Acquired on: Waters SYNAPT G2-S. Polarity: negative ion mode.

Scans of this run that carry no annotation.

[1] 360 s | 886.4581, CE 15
strong (>30%): 886.4598
medium (5-30%): 541.2687 798.4102 799.4106 842.4238 842.4391 843.4376
weak (<5%): 120.1096 129.0662 136.9897 165.9957 177.1200 213.0845 523.9491 525.9393 591.9341 688.0361 722.3359 754.8528 784.0494 806.7898 846.8729

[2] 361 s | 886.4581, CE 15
strong (>30%): 798.4038 799.4116 842.4295 886.4611
medium (5-30%): 401.2187 442.2761 472.2453 511.9941 523.9477 541.2696 542.2689 543.2870 569.9608 746.2800 774.3488 842.4525 843.4279 865.8317
weak (<5%): 200.1037 563.2698 622.6213 792.0247

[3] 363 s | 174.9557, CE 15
strong (>30%): 88.6469

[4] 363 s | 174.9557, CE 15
strong (>30%): 86.9746

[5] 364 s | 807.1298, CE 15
strong (>30%): 448.0024 490.0128
medium (5-30%): 78.9599 294.9373 312.9455 346.0528 429.9941 491.0175 522.0192 807.1367
weak (<5%): 113.0367

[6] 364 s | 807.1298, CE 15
strong (>30%): 490.0122
medium (5-30%): 346.0534 354.9637 429.9894 447.9977 448.0065 449.0005 491.0149 550.0359 807.1185 807.1364
weak (<5%): 138.9778 211.0027 383.8295 450.1841 492.0185 773.4001

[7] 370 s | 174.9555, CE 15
strong (>30%): 71.0170 72.0432 99.0284 101.8820 169.9682
medium (5-30%): 51.9472 57.8997 84.9585 96.0120 96.9401 96.9435 100.1056 114.0775 120.0477 120.9615 146.8322 157.1742 157.8684 163.1278 172.9981

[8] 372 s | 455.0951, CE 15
strong (>30%): 55.0851 78.9587 82.8709 93.0314 96.9682 99.9962 100.8860 138.9810 173.9343 197.9861 205.2300 209.0737 210.1015 212.0815 213.0753 241.0773 255.0874 263.7985 267.1867 280.9220 344.0316 455.0913

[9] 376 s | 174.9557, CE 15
strong (>30%): 60.5869 72.2270 82.1922 105.9858 130.9646 138.9334

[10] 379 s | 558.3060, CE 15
strong (>30%): 558.3069
medium (5-30%): 144.1171 151.0876 170.1017 184.0429 240.1174 243.0772 253.1541 296.2079 358.1865 388.1973 389.2019 427.2442 445.2563 454.0927
weak (<5%): 168.1153 172.9797 257.1442 286.8639 329.1865 370.1890 463.2328

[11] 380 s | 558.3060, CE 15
strong (>30%): 370.1914 388.2013 558.3043
medium (5-30%): 141.0659 149.1523 151.0875 168.1125 192.2234 218.9778 227.1492 241.1231 242.0991 296.2084 297.2077 346.1954 352.1235 389.2014 445.2608 454.2094 455.1346 516.2936 526.3456

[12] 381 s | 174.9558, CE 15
strong (>30%): 56.3218 74.5484

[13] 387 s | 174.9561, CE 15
strong (>30%): 57.0826 103.3102 118.9632

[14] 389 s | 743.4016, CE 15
strong (>30%): 743.4054
medium (5-30%): 82.0588 122.0436 145.0033 215.8410 219.2718 325.1870 327.3759 360.3515 384.2322 384.2404 425.7716 518.8553 553.3124 628.8057 669.3678 671.3676 699.3773 700.3682 713.3890 713.4031 737.4515

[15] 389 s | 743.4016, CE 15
strong (>30%): 743.4046
medium (5-30%): 352.2492 384.2355 669.3602 669.3797 699.3746 713.3908 714.3945
weak (<5%): 229.1058 237.1354 303.1594 324.2046 327.2115 385.2419 394.4271 443.0415 572.0516 651.3638 652.3370 682.3730 713.3633 719.3684

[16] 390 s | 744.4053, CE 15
strong (>30%): 384.2357 669.3672 700.3814 744.4017
medium (5-30%): 58.0618 172.1050 223.2339 243.1845 342.2158 359.6753 438.1367 443.9589 622.3287 623.0223 652.3366 670.3564 670.3751 671.3806 699.3760 714.3878 714.4041 736.8818

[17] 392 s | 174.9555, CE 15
strong (>30%): 75.0039 92.0437 94.9044 100.0517 109.8944 114.1500 115.0941 117.0942 119.0050 128.1217 130.1523 136.9680 141.8895 146.9607 158.1623 162.0257 163.8814 165.1136 167.0194 171.0657 172.8881

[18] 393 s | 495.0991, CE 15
strong (>30%): 56.9864 127.0523 128.0369 133.1325 134.9053 227.1169 237.1927 245.9572 252.7284 256.1075 282.0818 290.1213 322.0685 371.0537 377.1445 389.1371 398.4482 407.1648 451.0150 465.1078 475.9907
medium (5-30%): 262.8011

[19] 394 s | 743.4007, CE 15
strong (>30%): 669.3661 743.4006
medium (5-30%): 145.0657 158.9250 367.2075 413.2617 523.2952 565.3470 639.3368 651.3541 670.3605 699.3755 700.3781 701.3882 713.3899
weak (<5%): 385.2400 527.2744 608.3544 621.3865 627.3371 651.3438 652.3285

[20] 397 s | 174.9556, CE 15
strong (>30%): 57.9263 67.8817 77.9187 78.0927 87.9511 101.1392 102.8654 117.0244 120.0773 129.0452 136.1672 139.9291 153.0165 154.0142 162.0292
medium (5-30%): 51.9137 97.9743 115.1145 117.9332 129.8539 151.1117 154.9675

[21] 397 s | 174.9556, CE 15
strong (>30%): 81.9446 86.9767 121.0053 130.9657 144.8637 146.9633

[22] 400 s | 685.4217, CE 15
strong (>30%): 641.3991 685.4216
medium (5-30%): 65.0890 66.9423 127.1066 129.1033 225.7784 301.1873 338.2185 356.2251 397.2567 427.3047 456.3247 471.2921 472.3001 525.6452 574.2865 588.2932 603.0081 608.4138 642.4045 643.4019

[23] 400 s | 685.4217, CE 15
strong (>30%): 641.3925 642.4019 685.4214
medium (5-30%): 145.0993 186.1255 243.1444 244.1674 338.2196 415.2737 471.2924 639.2685
weak (<5%): 169.8514 206.0870 329.0572 370.1242 377.0077 414.2625 539.7964 557.3367 643.4040 645.7499

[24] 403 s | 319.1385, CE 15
strong (>30%): 275.0259 319.1399
medium (5-30%): 93.9710 107.1279 112.1257 113.0240 124.0079 138.9653 157.8794 157.9735 169.1732 188.9795 198.8718 238.8522 254.9100 267.8416 278.8943 291.1504 295.0074 296.2003 306.6797 313.7975

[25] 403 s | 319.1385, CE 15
strong (>30%): 59.9165 78.9586 85.0279 113.0246 211.9005 275.9913 319.1372
medium (5-30%): 93.0338 124.0054 131.0325 136.0148 142.8965 142.9420 150.9146 174.9533 177.0468 186.8660 212.9105 236.0994 255.0503 266.8188 302.9196

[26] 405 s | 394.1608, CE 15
strong (>30%): 56.0818 68.0582 69.0384 102.9491 116.0486 121.1132 146.9352 156.2043 175.2270 201.8206 204.1424 216.0611 257.0926 259.1676 280.1137 286.0417 320.1234 332.1232 350.1345
medium (5-30%): 110.9090 186.0530 326.2139

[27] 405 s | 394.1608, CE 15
strong (>30%): 202.1094 257.0981 320.1251 350.1335
medium (5-30%): 73.0394 102.9494 124.0079 126.9709 146.9397 146.9581 171.0932 204.0704 211.0388 222.0498 259.8542 266.1162 279.8506 280.1715 332.1273 365.1502 370.1818 394.1553

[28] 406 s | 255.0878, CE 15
strong (>30%): 102.9490 118.9413 140.9425 173.0658 186.9324 196.9848 210.9517 240.0640 255.0851
medium (5-30%): 168.0644 192.8752 197.0619 210.9454 236.8949 239.0244 241.0740

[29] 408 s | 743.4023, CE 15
strong (>30%): 669.3658 743.4003
medium (5-30%): 210.1260 378.8373 384.2344 652.3366 670.3668 699.3744 713.3920
weak (<5%): 324.2044 371.2408 457.2452 494.2715 583.3585 622.3300 625.3828 651.3514 653.3310 654.3134 664.3336 681.3699 714.3865

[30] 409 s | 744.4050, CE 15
strong (>30%): 669.3664 699.3736 744.4045
medium (5-30%): 228.1340 342.2127 384.2365 652.3406 670.3686 671.3707 682.3696 700.3785 713.3931 714.3911 714.4051 722.8975
weak (<5%): 208.1218 250.1657 353.2321 385.2376 448.2220 622.3299 670.3486

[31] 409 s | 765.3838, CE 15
strong (>30%): 691.3488 692.3514
medium (5-30%): 137.0347 162.9351 389.1924 518.7580 550.2936 649.3256 650.3283 661.7817 673.3386 674.3264 693.3516 735.3729 736.3694 748.3649 765.3810
weak (<5%): 151.0839 325.6921 372.1580 577.4641 738.8511

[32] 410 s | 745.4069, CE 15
strong (>30%): 670.3678 745.4094
medium (5-30%): 210.1224 325.2063 328.1903 396.0504 524.2986 525.2991 568.3503 623.3253 652.3593 669.3740 671.3717 682.3696 700.3726 700.3882 701.3792 714.3967 715.3278 715.3915 726.3989 727.7693

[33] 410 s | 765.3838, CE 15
strong (>30%): 691.3482 692.3478
medium (5-30%): 186.1292 192.0404 250.1181 364.1961 406.2144 550.2976 587.3187 623.2953 649.3229 650.3276 692.3870 735.3618 735.3773 736.3738 747.3691 748.3724 765.3727 765.3907
weak (<5%): 632.3099 748.3851

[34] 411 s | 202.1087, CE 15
strong (>30%): 117.0127 130.8390 186.0480 202.1101
medium (5-30%): 89.0242 140.9415

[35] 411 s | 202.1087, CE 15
strong (>30%): 147.8934 165.9025 166.9502 177.0677

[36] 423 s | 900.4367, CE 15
strong (>30%): 900.4401
medium (5-30%): 87.0321 197.1148 355.8738 423.7224 697.3654 698.3610 794.3734 812.3916 856.4108 857.4176 858.4128
weak (<5%): 116.8594 157.0102 164.2004 191.8842 455.2515 508.2719 587.1887 641.4854 813.3927 846.3122

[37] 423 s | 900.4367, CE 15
strong (>30%): 900.4400
medium (5-30%): 575.9186 812.3846
weak (<5%): 235.2359 276.0565 328.0544 413.2489 446.1252 455.2625 527.2933 550.8828 577.3383 660.6588 697.3271 698.3691 750.6931 794.3674 794.3813 856.4092 856.4217 858.4058 868.9583

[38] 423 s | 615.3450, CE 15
strong (>30%): 541.3099 585.3410 615.3442
medium (5-30%): 82.8970 127.1289 153.1057 169.1346 211.1240 228.1361 229.1346 274.9029 359.1785 399.0275 500.2941 503.3192 512.2919 524.2830 542.3157 553.3032 553.3158 571.3076 597.3456

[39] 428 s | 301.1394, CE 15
strong (>30%): 128.0358 237.8882
medium (5-30%): 84.9681 86.9411 88.0475 91.0289 99.8605 117.1167 120.9400 130.0869 130.0919 134.9206 158.0854 164.9265 166.1095 180.1055 190.8691 245.0214 247.9675 263.2589 266.1070 285.0956

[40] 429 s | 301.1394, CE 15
strong (>30%): 130.0895 197.1263
medium (5-30%): 84.0831 124.0089 128.0342 130.0832 141.9469 146.8984 158.1266 160.8905 161.9088 166.0000 171.1507 186.8642 197.1318 241.1123 262.3310 268.9395 282.9547 282.9646

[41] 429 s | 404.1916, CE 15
strong (>30%): 404.1929
medium (5-30%): 74.0254 102.9502 133.9322 166.9134 181.0221 199.9010 200.8821 201.8433 213.1147 224.1277 242.1645 262.9186 281.0717 297.7925 299.2668 308.9539 313.0511 320.7855 336.7112 341.1172 376.1582

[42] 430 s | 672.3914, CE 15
strong (>30%): 642.3781 643.3863 672.3913
medium (5-30%): 128.0329 144.9295 154.0840 157.9204 200.1386 209.1955 238.1176 250.0837 254.1555 254.1623 272.1718 319.8201 333.2860 457.2598 457.2894 610.3826 618.0687 633.2335 644.3857

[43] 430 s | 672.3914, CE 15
strong (>30%): 272.1720 642.3798 643.3804 672.3901
medium (5-30%): 128.0358 139.0871 254.1603 273.1690 457.2646 458.2680 643.3951
weak (<5%): 156.1140 164.0711 182.1303 407.1638 559.3278 588.0099 638.2469 644.3870 644.3971

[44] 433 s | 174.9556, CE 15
strong (>30%): 53.0262 57.0781 62.0930 68.9898 79.8970 83.9714 84.0304 91.9795 102.9693 114.0869 114.9613 126.9310 128.9794 134.1192 136.9648 154.0892 161.9432
medium (5-30%): 51.0700 91.0730 102.0110 110.9804 143.1324

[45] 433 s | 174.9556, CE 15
strong (>30%): 53.9969 86.9762 132.9068 155.9459

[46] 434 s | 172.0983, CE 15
strong (>30%): 74.0771 77.0477 78.9786 80.8673 83.8671 86.9765 95.0270 95.9819 97.9467 97.9691 100.0415 106.9583 108.0486 108.8728 114.1242 118.0198 130.8606 131.9923 146.9423 155.0272 156.0661 169.0981

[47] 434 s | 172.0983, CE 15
strong (>30%): 130.0869 146.9633
medium (5-30%): 107.9685 154.9483

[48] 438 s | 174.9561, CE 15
strong (>30%): 60.6855 74.3842 114.3648 138.9317 141.4617

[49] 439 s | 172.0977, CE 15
strong (>30%): 86.9772

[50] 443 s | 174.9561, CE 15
strong (>30%): 130.9649 155.1279 159.8893

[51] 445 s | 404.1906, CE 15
strong (>30%): 339.1079 404.1881
medium (5-30%): 81.0053 106.9007 150.0226 155.1172 165.9076 174.8649 199.9620 202.1181 214.9441 224.1305 224.7868 227.1524 231.9711 251.9429 292.1130 319.1429 336.1456 340.1110

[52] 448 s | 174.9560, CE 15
strong (>30%): 95.0605 102.9707 130.9681

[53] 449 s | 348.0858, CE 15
strong (>30%): 51.0712 72.9291 79.0386 79.9720 87.9394 103.0159 127.1305 129.0350 137.9815 143.0462 143.1064 144.9636 149.0725 153.0671 153.1006 155.0490 179.0453 185.8666 213.7666 296.0806 308.7656 316.1740

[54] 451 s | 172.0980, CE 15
strong (>30%): 55.9211 57.0290 61.9973 77.0617 78.0493 82.0487 86.9379 98.8632 100.8616 104.8524 115.0603 115.9328 118.9622 127.0992 127.8286 134.9885 136.1020 143.1873 150.1314 154.1329 157.2031 165.0123

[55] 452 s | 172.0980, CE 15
strong (>30%): 68.1827 103.9745

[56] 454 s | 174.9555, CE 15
strong (>30%): 117.9117 137.9362 145.9447 159.0461

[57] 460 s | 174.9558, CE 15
strong (>30%): 74.9158 103.0990 123.7200 155.8138

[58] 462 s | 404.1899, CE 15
strong (>30%): 404.1902
medium (5-30%): 51.9662 54.0358 67.9649 86.0025 125.1398 126.0098 130.0241 176.1580 177.2275 182.9920 192.8542 203.2562 224.1291 237.0544 239.8869 248.7990 254.9846 291.7682 339.1032 342.0317 374.9127

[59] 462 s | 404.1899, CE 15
strong (>30%): 404.1915
medium (5-30%): 130.1594 132.9039 146.9156 157.9397 172.0945 173.0093 182.0423 193.9948 214.1561 224.1253 224.1314 225.0097 228.0329 250.8697 270.0448 272.0060 339.1066 346.0563 360.0775 363.1066
weak (<5%): 74.0244

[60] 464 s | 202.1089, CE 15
strong (>30%): 158.1183
